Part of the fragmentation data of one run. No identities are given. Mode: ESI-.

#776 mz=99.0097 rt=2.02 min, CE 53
55.0186 40
55.9441 19
71.0355 23
99.0099 100

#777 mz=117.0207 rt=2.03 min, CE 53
58.4459 16
73.0296 100
75.0337 86
91.3179 17
92.4049 18

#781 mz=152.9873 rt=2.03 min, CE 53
61.9153 11
79.9576 100
80.9655 32
96.9610 48
97.0483 13
152.9870 44

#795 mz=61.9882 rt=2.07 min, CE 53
61.9882 100

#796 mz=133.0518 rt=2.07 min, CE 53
69.0346 22
71.0138 31
72.9932 47
75.0090 29
89.0253 18
90.9968 17
133.0519 100

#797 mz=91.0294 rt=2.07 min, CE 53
50.1322 12
52.8730 15
91.0293 100

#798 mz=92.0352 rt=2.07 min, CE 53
55.4075 37
71.3915 36
82.1065 41
89.6018 36
92.0353 100

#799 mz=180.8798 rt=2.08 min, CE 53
57.9755 100
59.9712 7
102.9439 7
106.9284 7
116.9360 21
125.9478 7
135.0561 7
180.8795 22

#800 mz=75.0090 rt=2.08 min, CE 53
51.7363 16
63.0581 17
65.7145 15
75.0090 100

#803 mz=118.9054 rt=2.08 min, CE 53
51.9160 73
64.8862 91
68.7861 92
75.0340 100
77.1377 84
92.7198 89

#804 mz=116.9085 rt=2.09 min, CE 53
73.0297 100
99.0098 8

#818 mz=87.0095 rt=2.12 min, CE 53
51.9864 39
62.9403 44
65.9454 57
87.0095 100

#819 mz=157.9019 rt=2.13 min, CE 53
57.9755 53
99.9268 100
131.9229 11
157.9019 41

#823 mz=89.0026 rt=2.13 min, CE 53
71.0139 100
87.0094 55

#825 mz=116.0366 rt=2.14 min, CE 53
72.0457 12
74.0249 100
91.9747 36
116.0367 19

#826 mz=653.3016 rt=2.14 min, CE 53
78.9595 100
91.9713 14
91.9767 22
250.2125 10
279.2896 10
406.1534 9
479.7311 11
505.8883 10
653.3013 13

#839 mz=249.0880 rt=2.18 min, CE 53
52.9393 55
70.9344 68
79.9576 97
80.9657 92
107.9532 81
120.0468 96
120.1412 78
121.8886 94
249.0887 100

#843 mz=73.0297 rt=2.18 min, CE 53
50.2552 100

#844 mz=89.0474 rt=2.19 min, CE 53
71.0140 100
87.0094 57

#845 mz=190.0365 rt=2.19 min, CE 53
53.0347 77
54.0204 81
100.0410 95
128.1647 100

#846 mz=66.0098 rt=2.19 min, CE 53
51.3496 3
54.0419 4
66.0098 100

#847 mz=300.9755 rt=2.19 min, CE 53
62.9318 26
79.9576 33
101.0408 100
114.8585 29
183.0459 62
205.8628 33

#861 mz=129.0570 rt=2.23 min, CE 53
57.4115 65
67.4991 66
68.4242 76
83.2305 79
91.9731 100

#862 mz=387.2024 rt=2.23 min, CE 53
91.9751 91
118.0928 83
233.8965 100
294.8392 100
324.3297 87

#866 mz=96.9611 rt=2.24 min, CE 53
57.0072 2
58.5005 2
64.7469 2
66.4856 2
71.7939 2
79.9578 29
83.7898 2
96.9611 100

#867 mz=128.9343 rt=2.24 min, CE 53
51.0277 58
91.9760 100
99.1235 63

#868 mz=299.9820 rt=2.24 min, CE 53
56.0157 34
79.9577 79
99.9116 39
101.0402 42
102.0441 46
109.8828 39
184.0495 76
299.9828 100

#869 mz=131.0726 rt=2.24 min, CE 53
60.3168 43
60.8771 49
77.1325 44
85.0665 96
85.9673 54
99.2090 53
121.6955 51
125.7533 45
131.0730 100

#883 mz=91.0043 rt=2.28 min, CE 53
58.6237 79
59.9442 73
63.4208 69
86.9346 87
88.2036 100

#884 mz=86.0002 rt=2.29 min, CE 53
54.3829 35
86.0000 100

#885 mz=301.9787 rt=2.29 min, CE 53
79.9577 61
80.9656 29
81.9797 17
101.0409 43
102.0444 100
133.0079 21
184.0496 61
269.1316 19
301.9801 35

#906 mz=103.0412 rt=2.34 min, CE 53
57.0344 63
59.0136 100
73.0299 25
91.9731 15
103.0413 70

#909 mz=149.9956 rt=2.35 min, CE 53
52.5429 34
52.6591 29
54.5982 30
60.5390 27
64.0647 29
68.8205 30
76.2877 37
142.1551 32
149.9956 100

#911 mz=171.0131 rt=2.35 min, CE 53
79.9578 100
91.9748 10
107.0514 16
171.0134 65

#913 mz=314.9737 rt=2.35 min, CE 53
63.0882 15
79.9579 28
91.9782 19
91.9844 19
101.0411 17
110.9860 22
117.9445 18
153.1623 21
154.0763 18
171.0463 28
199.0414 49
207.9766 20
314.9736 100

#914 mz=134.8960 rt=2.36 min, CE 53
99.9268 60
134.8960 100

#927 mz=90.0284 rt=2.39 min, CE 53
63.2077 2
72.0173 5
90.0285 100

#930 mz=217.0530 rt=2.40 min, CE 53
79.9578 7
93.0355 5
115.0222 33
119.0517 100
137.0620 19
187.0427 14
217.0517 12

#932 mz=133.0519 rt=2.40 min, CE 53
53.5374 20
60.4908 18
60.5012 20
70.8032 20
80.7770 20
91.9733 22
99.9268 100
108.6942 20
116.4310 23

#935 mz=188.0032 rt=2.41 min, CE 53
79.9578 89
107.0391 22
108.0469 100
188.0035 23

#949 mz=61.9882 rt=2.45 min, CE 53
61.9883 100

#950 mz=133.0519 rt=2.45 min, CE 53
57.0344 28
59.0375 10
69.0348 13
71.0140 28
72.9932 32
75.0090 22
87.0457 13
91.9752 20
100.9670 10
113.8549 12
123.0154 10
133.0520 100

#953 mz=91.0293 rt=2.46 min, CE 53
53.6116 12
54.5626 13
59.1637 14
61.1001 15
78.1345 16
83.0693 15
91.0294 100

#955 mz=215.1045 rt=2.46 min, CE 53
58.0295 22
58.9449 20
84.0357 19
173.0936 100
215.1042 52

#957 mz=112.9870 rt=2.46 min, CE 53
54.9365 16
64.0472 17
68.9958 100
91.9749 20

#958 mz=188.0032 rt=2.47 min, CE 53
79.9578 86
80.9573 8
84.0518 6
98.9976 8
108.0417 9
108.0476 8
109.0503 100
115.9225 9
120.1199 7
129.0202 8
167.8610 7

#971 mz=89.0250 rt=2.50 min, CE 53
71.0139 3
87.0093 2
89.0251 100

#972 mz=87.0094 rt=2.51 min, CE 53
52.6275 17
53.1015 12
54.3747 13
77.7096 16
87.0094 100

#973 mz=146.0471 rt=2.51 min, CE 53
58.0296 38
66.9312 28
74.0250 54
91.9723 61
102.0574 45
117.9782 39
146.0473 100

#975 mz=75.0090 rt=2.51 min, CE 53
50.7941 9
64.4940 10
75.0090 100

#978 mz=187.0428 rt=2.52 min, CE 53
57.0186 11
91.9716 13
103.0576 13
115.0223 100
187.0434 89

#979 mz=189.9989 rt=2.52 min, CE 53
81.9495 10
81.9537 71
81.9618 12
107.0386 14
108.0470 100
189.9987 24

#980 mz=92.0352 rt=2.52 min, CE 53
51.4895 33
54.4355 30
57.0605 34
59.3268 26
67.1586 28
72.2012 30
92.0353 100

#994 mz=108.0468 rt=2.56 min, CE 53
108.0470 100
108.4324 63

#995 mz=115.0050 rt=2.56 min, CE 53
51.7397 26
56.2311 26
65.8055 24
71.0141 82
91.9745 100
92.9694 29
95.3569 30

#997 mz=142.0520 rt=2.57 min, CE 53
50.0060 28
81.9069 28
91.9751 74
142.0521 100

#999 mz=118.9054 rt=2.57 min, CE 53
72.9933 58
75.0089 49
91.9725 100

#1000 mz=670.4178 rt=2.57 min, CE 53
52.0003 5
61.9883 100
77.0060 7
99.0835 7
431.3889 15
607.4243 28

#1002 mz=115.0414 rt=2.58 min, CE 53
50.5490 42
50.5794 38
71.0139 100
76.9746 45
96.0701 46

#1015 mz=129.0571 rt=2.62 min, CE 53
53.4011 55
65.2590 66
85.0300 79
129.0569 100

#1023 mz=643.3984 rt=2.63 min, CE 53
61.9882 100
67.9987 24
91.9760 80
352.7452 28
404.3641 30
431.3863 42
453.7589 25
455.8387 25
580.3963 39
607.4254 77

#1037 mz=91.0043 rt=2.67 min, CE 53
52.5073 82
54.9221 95
58.0673 100
61.7041 98
72.6607 85

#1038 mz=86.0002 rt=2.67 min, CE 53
68.0639 18
73.0285 17
77.1815 19
86.0004 100

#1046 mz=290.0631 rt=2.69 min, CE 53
50.9312 66
71.0787 75
77.0478 77
104.9594 87
112.9143 100
129.0577 85
201.2541 91

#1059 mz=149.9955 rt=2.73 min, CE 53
58.9961 45
67.0472 42
99.0315 48
106.0057 52
149.9956 100

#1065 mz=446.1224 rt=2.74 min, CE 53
50.9061 27
86.0259 35
91.9748 100
154.8264 29
190.1990 27
320.6935 31
368.2291 28
446.1208 36

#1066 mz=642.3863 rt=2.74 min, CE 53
59.0137 10
61.9883 100
91.9741 11
114.0182 10
187.0324 10
397.4609 12
404.3611 22
481.1506 10
580.3959 34

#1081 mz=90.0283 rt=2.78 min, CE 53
52.8158 3
63.4601 2
84.5200 3
88.1115 3
90.0285 100

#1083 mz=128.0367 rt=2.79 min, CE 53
82.0303 4
88.0254 1
91.9756 2
125.8481 1
128.0365 100

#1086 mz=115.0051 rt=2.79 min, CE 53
56.6518 15
69.2486 17
73.0296 100
86.7160 17
92.5134 19
98.7566 17
99.9270 87
108.4161 18
115.0070 18

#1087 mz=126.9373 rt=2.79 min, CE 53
58.0547 29
68.3604 31
80.8799 33
82.9463 100

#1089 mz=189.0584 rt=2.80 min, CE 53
60.0192 10
71.0140 24
89.0254 19
115.0220 57
117.0377 28
129.0211 13
189.0582 100

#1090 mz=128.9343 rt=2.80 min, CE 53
84.9436 100
106.8759 84

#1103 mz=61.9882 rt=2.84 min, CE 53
61.9883 100

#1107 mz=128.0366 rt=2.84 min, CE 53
52.9451 55
55.8636 63
89.6685 66
91.9752 100
124.3630 73

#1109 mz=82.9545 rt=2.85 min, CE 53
66.9592 11
82.9547 100

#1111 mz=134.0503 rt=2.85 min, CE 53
64.0117 13
64.0443 12
119.9136 14
134.0500 100

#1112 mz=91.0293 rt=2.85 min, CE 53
52.6693 25
62.9327 26
69.9412 28
71.1655 23
74.8654 27
91.0294 100

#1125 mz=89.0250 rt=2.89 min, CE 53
71.0139 3
87.0094 2
89.0251 100

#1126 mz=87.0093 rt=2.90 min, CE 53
53.6151 23
60.6392 16
62.5086 18
87.0094 100

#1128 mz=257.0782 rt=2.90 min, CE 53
81.7441 84
83.2118 97
85.9614 89
108.5277 100
114.5514 94
119.9759 100

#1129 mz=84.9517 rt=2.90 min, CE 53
52.9611 2
68.9564 15
84.9518 100

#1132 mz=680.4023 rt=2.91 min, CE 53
91.9723 60
249.1081 43
325.9870 42
375.3281 82
551.3644 100
633.4383 50
660.8814 46

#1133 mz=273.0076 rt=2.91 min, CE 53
98.9565 11
113.8522 11
133.0309 44
134.0388 100
137.0258 10
149.0621 29
160.0582 10
178.0282 56
180.0332 16
193.0522 57
195.0565 14
232.1296 10

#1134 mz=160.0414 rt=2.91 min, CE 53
52.0170 3
78.0583 4
92.0510 7
118.0307 4
160.0417 100

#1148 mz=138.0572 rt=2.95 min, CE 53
51.0573 11
52.9170 11
78.9271 13
91.9762 18
92.9670 12
108.0469 40
120.0465 19
123.0361 14
138.0572 100

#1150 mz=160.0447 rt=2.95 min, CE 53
58.0297 4
68.9959 2
83.9207 3
91.9752 5
92.0519 4
116.0518 2
118.0315 4
160.0416 100

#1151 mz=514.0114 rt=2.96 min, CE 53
133.0305 26
134.0388 100
138.8430 20
160.0421 45
178.0272 41
193.0515 81
273.0061 40

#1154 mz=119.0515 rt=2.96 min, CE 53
72.9933 100
73.0298 12
75.0090 63
119.0511 41

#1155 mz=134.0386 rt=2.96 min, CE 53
55.4381 44
55.5493 48
62.2880 41
66.7225 62
86.6845 58
91.9742 82
101.6959 59
134.0401 100

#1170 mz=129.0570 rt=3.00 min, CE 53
50.4367 78
51.2608 92
55.2299 100
79.5006 89
84.0051 98

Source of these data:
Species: Rattus norvegicus
Mass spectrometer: Thermo Q Exactive Orbitrap
Run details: time: 3 weeks treatment; material: serum; treatment: vehicle (saline); health: chronic social isolation (depression model); chromatography: HILIC; SeQuant ZIC-HILIC (150 x 2.1mm,5um); group: Chronic social isolation
Project: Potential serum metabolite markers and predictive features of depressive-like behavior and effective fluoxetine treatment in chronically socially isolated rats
